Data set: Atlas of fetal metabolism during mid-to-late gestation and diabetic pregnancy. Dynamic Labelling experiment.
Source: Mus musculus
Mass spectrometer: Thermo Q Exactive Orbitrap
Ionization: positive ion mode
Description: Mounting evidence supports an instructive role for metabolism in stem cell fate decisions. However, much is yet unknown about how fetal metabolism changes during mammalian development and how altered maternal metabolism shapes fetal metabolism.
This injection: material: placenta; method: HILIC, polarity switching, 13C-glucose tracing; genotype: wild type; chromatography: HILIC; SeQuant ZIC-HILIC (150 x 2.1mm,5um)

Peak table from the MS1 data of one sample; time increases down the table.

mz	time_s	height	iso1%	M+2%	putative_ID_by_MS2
99.056	124	1.7e5	-	-
152.070	124	1.4e5	-	-
212.095	128	8.3e6	7	5	C7H18NO4S+
234.077	128	1.3e6	7	4
260.185	128	9.1e5	13	-
171.113	128	8.1e5	8	-	C8H15N2O2+
304.211	128	4.8e5	-	-
146.027	128	2.8e5	-	-
300.289	128	1.8e5	16	-
128.953	131	5.9e5	-	-
250.050	131	2.1e5	-	-
194.084	131	1.9e5	-	-
258.169	131	1.2e5	-	-
234.917	131	1.2e5	-	-
227.175	131	1.1e5	-	-
181.026	137	3.8e5	-	-	C5H10O5P+
79.022	141	1.5e5	-	-
298.096	144	3.8e5	10	4	5'-methylthioadenosine, C11H15N5O3S [M+H]+
123.055	160	1.6e7	7	-
124.052	160	1.2e5	9	5
153.066	170	3.3e5	7	-
246.169	176	1.7e6	13	1
134.027	176	4.4e5	4	-
220.118	180	1.0e6	9	1	pantothenic acid, C9H17NO5 [M+H]+
191.048	180	2.0e5	7	5	C6H11N2O3S+
141.066	180	2.0e5	7	-
113.116	190	3.5e5	-	-
240.101	190	3.2e5	16	46
202.180	190	1.1e5	11	-
232.154	196	2.0e6	12	1	C11H22NO4+
79.022	199	1.4e5	-	-
121.084	203	1.3e5	3	-
268.103	206	6.6e5	10	-
141.066	206	1.7e5	-	-	C6H9N2O2+
276.180	212	4.2e5	13	1	CAR 6:0;O, C13H25NO5 [M+H]+
136.062	222	4.7e5	6	-
171.149	225	4.0e5	10	-
120.081	229	1.4e7	-	-	C8H10N+
166.086	229	1.2e7	10	-	C9H11NO2 [M+H]+
210.050	229	3.5e5	-	-
149.060	229	2.6e5	-	-	C9H9O2+
193.094	229	2.2e5	-	-
118.065	229	2.1e5	-	-
190.086	229	1.0e5	-	-
218.138	232	3.7e6	10	1
114.066	232	1.8e6	5	-
166.072	235	2.1e5	7	-
158.117	239	1.5e7	9	-
138.055	239	2.6e5	8	-
113.116	242	3.9e5	-	-
241.154	242	1.1e5	13	-
158.110	245	1.1e5	-	-
137.046	248	7.9e6	5	-
200.128	248	1.5e5	8	-
138.043	248	1.1e5	-	-
130.050	251	2.1e6	6	1
86.097	251	1.6e6	6	-
159.027	251	1.3e6	5	-
145.049	251	8.4e5	-	-
112.051	251	3.1e5	7	-
175.001	251	1.2e5	-	-
162.076	255	1.0e7	7	1	Glutamic acid gamma methyl ester, C6H11NO4 [M+H]+
116.071	255	1.7e6	5	-	C5H10NO2+
84.045	255	3.6e5	3	-
209.092	255	3.2e5	11	-	Kynurenine, C10H12N2O3 [M+H]+
192.065	255	2.1e5	11	-	C10H10NO3+
184.058	255	1.9e5	-	-
206.040	255	1.9e5	9	-
132.102	258	4.9e6	0	-
112.051	258	5.3e5	4	-
133.105	258	3.2e5	7	-
250.050	258	1.6e5	-	-
178.086	258	1.0e5	-	-
217.068	261	4.9e5	7	-
133.032	261	3.7e5	-	-
176.066	261	1.3e5	-	-
144.109	261	9.8e4	-	-
144.102	265	4.2e7	8	-
262.164	265	1.8e6	13	-	CAR 5:0;O, C12H23NO5 [M+H]+
88.076	265	1.8e5	-	-
145.099	265	1.7e5	-	-
204.131	268	5.5e5	-	-
144.096	268	3.4e5	-	-
85.028	268	2.4e5	-	-
144.094	268	1.0e5	-	-
204.141	268	9.7e4	-	-
204.123	271	1.3e8	10	1	C9H18NO4+
150.058	271	2.3e6	5	4	Methionine, C5H11NO2S [M+H]+
133.032	271	1.2e6	-	-
291.069	271	1.1e6	10	-
145.049	271	8.2e5	7	-
104.053	271	4.7e5	-	-
205.120	271	3.9e5	-	-
186.112	271	3.4e5	-	-
85.029	271	2.4e5	-	-
194.022	271	1.3e5	-	-
102.055	271	1.0e5	-	-
347.217	271	9.7e4	-	-
119.083	277	2.0e6	-	-
261.180	277	4.8e5	-	-
269.087	277	1.2e5	-	-
118.090	280	3.2e6	5	-
321.201	280	2.9e6	16	-
118.079	280	6.2e5	-	-
118.094	280	5.2e5	-	-
205.097	284	1.0e6	9	-
118.098	284	2.9e5	-	-
118.104	284	2.2e5	-	-
235.175	284	1.8e5	-	-
117.983	284	1.5e5	-	-
235.165	287	4.6e7	11	1
140.068	287	2.5e6	6	-
188.070	287	2.3e6	11	-
118.072	287	5.6e5	-	-
236.162	287	2.8e5	-	-
118.105	287	2.5e5	-	-
118.066	287	1.9e5	-	-
273.120	287	1.7e5	-	-
118.052	287	1.1e5	-	-
118.113	287	1.1e5	-	-
118.086	290	5.6e8	6	-
257.146	290	6.1e6	10	-	C10H22N2NaO4+
119.083	290	1.9e6	-	-
491.304	290	1.7e6	22	-
374.225	290	5.6e5	17	-
235.152	290	3.7e5	-	-
352.243	290	3.6e5	-	-
235.155	290	2.3e5	-	-
79.022	290	1.8e5	-	-
118.091	293	3.9e6	4	60
118.101	293	6.2e5	-	-
118.073	293	4.9e5	-	-
218.138	293	1.5e5	-	-
118.083	296	3.0e6	4	-
118.081	296	1.3e6	10	-
156.042	296	1.8e5	-	-
138.055	299	2.3e6	-	-	C7H8NO2+
118.190	299	1.2e5	-	-
248.149	302	3.1e6	13	-	CAR 4:0;O, C11H21NO5 [M+H]+
128.953	302	6.5e5	-	-
234.917	302	1.2e5	-	-
274.910	302	9.7e4	-	-
138.055	306	7.2e6	7	-	C7H8NO2+
119.090	306	2.4e6	-	-
234.077	309	8.3e5	7	4
72.081	309	3.6e5	-	-
166.086	309	3.3e5	8	-	C9H12NO2+
250.050	309	1.6e5	-	-
88.076	309	9.6e4	-	-
170.092	312	1.6e6	7	1	C7H12N3O2+
104.071	312	9.8e5	5	-	C4H10NO2+
115.050	312	5.0e5	-	-
133.061	312	3.5e5	-	-
124.087	312	2.2e5	6	-
90.055	312	1.6e5	-	-
148.097	312	1.6e5	7	-
244.079	312	1.0e5	9	-
72.081	316	9.6e5	5	-
112.051	316	5.4e5	4	3
217.068	316	3.1e5	8	-
266.074	316	1.8e5	11	-
162.050	316	1.0e5	-	-
267.058	319	1.3e5	10	-
188.128	323	1.2e5	9	-
174.038	326	2.9e5	5	-
130.086	329	6.7e5	6	-	C6H12NO2+
79.022	329	1.6e5	-	-
176.128	333	4.7e5	8	-	C8H18NO3+
203.139	333	1.3e5	10	-
216.122	333	9.6e4	14	-
182.081	336	3.1e6	10	-	C9H12NO3+
136.075	336	1.5e6	8	-	C8H10NO+
165.054	336	1.4e6	9	-
123.044	336	5.7e5	8	-
166.072	336	4.4e5	6	-
166.053	336	4.1e5	-	-
119.049	336	3.9e5	8	-
147.044	336	2.5e5	-	-
240.108	336	2.3e5	8	-
226.044	336	2.1e5	10	3
70.066	339	3.4e5	12	-
235.165	339	2.3e5	10	-
189.123	339	1.8e5	-	-
88.076	339	1.0e5	-	-
169.035	342	1.5e5	-	-
116.074	342	1.5e5	-	-
116.066	342	1.4e5	5	44
134.081	342	1.0e5	-	-
116.071	346	3.5e7	0	-
212.095	346	8.7e6	8	4	C7H18NO4S+
117.074	346	2.0e6	2	-
152.056	346	1.0e6	5	-
70.066	346	7.2e5	6	-
284.098	346	4.9e5	11	-
194.084	346	1.5e5	11	-
327.157	346	1.2e5	-	-
80.948	346	1.1e5	-	-
224.112	346	1.0e5	-	-
160.097	349	1.4e6	7	-	C7H14NO3+
247.057	349	2.5e5	-	-
282.119	349	9.6e4	-	-
146.081	352	8.5e5	7	-
175.057	352	2.9e5	-	-
306.080	352	2.1e5	10	-
100.076	352	1.2e5	-	-
259.092	356	1.7e5	-	-
143.081	359	1.3e6	6	-
175.107	359	8.4e5	-	-
128.953	359	5.2e5	-	-
262.128	359	2.4e5	-	-
174.148	359	1.1e5	-	-
190.143	362	2.1e5	-	-
162.127	365	2.1e5	-	-
162.082	365	1.7e5	-	-
162.105	368	3.8e6	-	-
162.118	368	3.1e6	8	97
162.121	368	1.3e6	18	66
162.103	368	1.2e6	-	-
162.101	368	6.3e5	-	-
162.123	368	6.2e5	-	-
122.081	368	2.7e5	-	-
112.110	368	1.1e5	-	-
162.112	371	5.3e8	8	1	C7H16NO3+
163.109	371	2.0e6	7	-
321.237	371	1.8e6	-	-
323.216	371	1.3e6	-	-	C14H31N2O6+
274.091	371	1.0e6	-	-	C11H16NO7+
310.112	371	8.9e5	-	-	C11H20NO9+
102.092	371	8.6e5	-	-
332.094	371	7.6e5	-	-
103.039	371	5.2e5	-	-
160.155	371	1.9e5	-	-
160.112	371	1.4e5	-	-
160.133	374	3.0e8	9	-
102.055	374	2.0e6	4	-
292.102	374	6.4e5	-	-	N-acetylneuraminate, C11H19NO9 [M+H-H2O]+
169.986	374	4.4e5	-	-
146.117	377	1.3e7	7	-	C7H16NO2+
120.066	377	9.0e6	4	-	C4H10NO3+
160.140	377	2.2e6	-	-
160.139	377	1.7e6	-	-
160.127	377	1.5e6	-	-
74.061	377	1.2e6	-	-
161.130	377	1.0e6	-	-
160.142	377	7.7e5	-	-
101.060	377	4.3e5	-	-
160.122	377	3.7e5	-	-
160.144	377	3.1e5	-	-
290.134	377	2.2e5	-	-
84.045	377	1.1e5	-	-
126.022	380	8.0e7	2	4
251.036	380	6.3e6	4	9
108.012	380	3.7e6	-	-
501.065	380	2.2e6	-	-
376.050	380	1.5e6	-	-
626.079	380	1.5e6	-	-
523.047	380	5.9e5	16	-
273.018	380	5.2e5	-	-
79.022	380	1.8e5	-	-
148.004	383	2.8e6	-	-
773.075	383	7.1e5	-	-
144.102	383	7.0e5	-	-
398.032	383	5.8e5	-	-
127.021	383	5.5e5	-	-
167.048	383	5.3e5	-	-
126.027	383	5.3e5	-	-
126.017	383	5.2e5	-	-
171.112	383	5.0e5	-	-	C8H15N2O2+
191.102	383	3.4e5	-	-
127.019	383	2.5e5	-	-
775.071	383	1.9e5	-	-
110.007	383	1.9e5	-	-
150.000	383	1.2e5	-	-
212.095	386	1.1e7	7	5	C7H18NO4S+
276.155	386	2.9e5	-	-
100.076	386	2.7e5	-	-
170.057	389	1.1e5	-	-
156.077	393	9.1e6	7	-	histidine, C6H9N3O2 [M+H]+
110.071	393	2.7e6	5	-
205.068	393	4.1e5	7	-
178.058	393	3.6e5	-	-
234.076	396	1.0e6	-	-
203.052	396	2.9e5	7	-
104.071	396	2.0e5	4	-
221.003	396	1.6e5	-	-
233.063	396	1.3e5	-	-
88.076	396	1.1e5	-	-
176.128	399	1.7e6	8	-	C8H18NO3+
276.191	399	1.4e5	-	-
406.131	399	1.4e5	17	-
128.953	399	1.1e5	-	-
348.069	403	4.4e6	10	2
133.061	403	7.6e5	4	-
155.042	403	5.4e5	-	-
370.051	403	4.6e5	10	-
263.073	403	4.3e5	8	-
559.157	403	4.0e5	23	-
84.045	403	3.9e5	-	-
136.062	403	2.0e5	-	-
392.033	403	1.3e5	-	-
219.047	403	1.1e5	-	-
86.060	406	2.1e5	-	-
250.050	406	1.7e5	10	8
147.070	406	1.4e5	-	-
130.050	409	1.9e7	6	1	C5H8NO3+
147.076	409	1.8e7	6	1	C5H10N2O3 [M+H]+
132.065	409	4.4e6	6	1
169.058	409	1.8e6	6	-	C5H10N2O3 [M+Na]+
84.045	409	1.3e6	-	-
101.071	409	6.3e5	4	-
151.048	409	5.4e5	4	-
171.076	409	2.1e5	-	-
191.040	409	1.9e5	-	-
129.066	409	1.5e5	-	-
148.073	409	1.5e5	-	-
664.115	412	2.1e6	24	6
290.086	412	1.4e6	12	-
123.055	412	1.3e6	6	-
326.107	412	1.2e6	11	-
348.089	412	7.5e5	11	-
308.097	412	6.2e5	12	-
288.074	412	4.7e5	-	-
332.561	412	3.5e5	26	-
686.096	412	1.8e5	26	-
188.103	412	1.5e5	-	-
120.066	412	1.3e5	-	-
542.067	412	1.1e5	16	-
370.071	412	1.1e5	-	-
130.045	412	1.0e5	-	-
110.027	415	9.5e5	-	-
92.017	415	1.3e5	-	-
308.090	418	9.2e5	-	-
330.072	418	2.1e5	-	-
280.091	422	7.3e6	8	1	C8H20NO6P [M+Na]+
90.055	422	2.8e6	6	-
296.065	422	5.7e5	9	-
362.083	422	4.2e5	9	-
258.121	422	2.8e5	-	-
283.109	422	1.5e5	-	-
86.096	422	1.3e5	-	-
258.132	422	1.3e5	-	-
361.086	422	1.2e5	-	-
491.179	422	9.8e4	-	-
258.109	425	1.3e8	9	1	C8H21NO6P+
148.060	425	1.1e7	5	1	glutamic acid, C5H9NO4 [M+H]+
104.107	425	3.3e6	5	-	C5H14NO+
102.055	425	1.2e6	5	-
284.106	425	6.1e5	7	-
259.107	425	4.4e5	-	-
262.102	425	3.5e5	25	-
124.999	425	3.5e5	-	-
192.024	425	1.8e5	-	-
98.983	425	1.3e5	-	-
469.197	425	1.2e5	-	-
449.126	425	1.1e5	-	-
86.096	425	1.1e5	-	-
118.086	427	5.7e6	5	-
515.212	427	1.5e6	19	-	C16H41N2O12P2+
132.072	427	1.1e6	-	-
389.178	427	9.6e5	12	-
537.193	427	8.9e5	23	-	C16H40N2NaO12P2+
132.070	427	8.2e5	6	13
132.069	427	3.8e5	13	27
204.123	427	3.7e5	-	-	Acetylcarnitine, C9H17NO4 [M+H]+
343.163	427	3.7e5	8	-
132.086	427	2.2e5	-	-
132.085	427	2.1e5	-	-
132.060	427	1.7e5	-	-
221.018	427	1.7e5	-	-
132.093	427	1.6e5	-	-
336.086	427	1.6e5	-	-
71.073	427	9.6e4	-	-
132.077	431	2.0e8	0	-
133.080	431	9.4e6	2	-
133.074	431	2.5e6	4	-
114.066	431	1.6e6	4	-
487.197	431	1.0e6	19	-
361.164	431	5.8e5	15	-
509.179	431	3.5e5	23	-
115.050	431	1.9e5	-	-
263.146	431	1.6e5	-	-
136.048	431	1.2e5	-	-
132.083	434	4.6e5	-	-
481.165	434	4.2e5	15	-
106.050	434	3.1e5	-	-
127.033	434	2.2e5	-	-
132.062	434	1.1e5	-	-
230.095	437	1.5e7	9	4	Ergothioneine, C9H15N3O2S [M+H]+
186.106	437	2.3e6	9	-
252.077	437	1.5e6	10	3
459.183	437	5.6e5	-	-
129.066	437	2.6e5	-	-
231.093	437	1.1e5	-	-
413.161	440	6.0e5	16	-
190.118	440	5.2e5	-	-
268.051	440	3.5e5	-	-
217.129	440	1.2e5	-	-
134.045	443	2.2e6	4	-
88.040	443	6.3e5	3	-
162.076	443	3.5e5	-	-
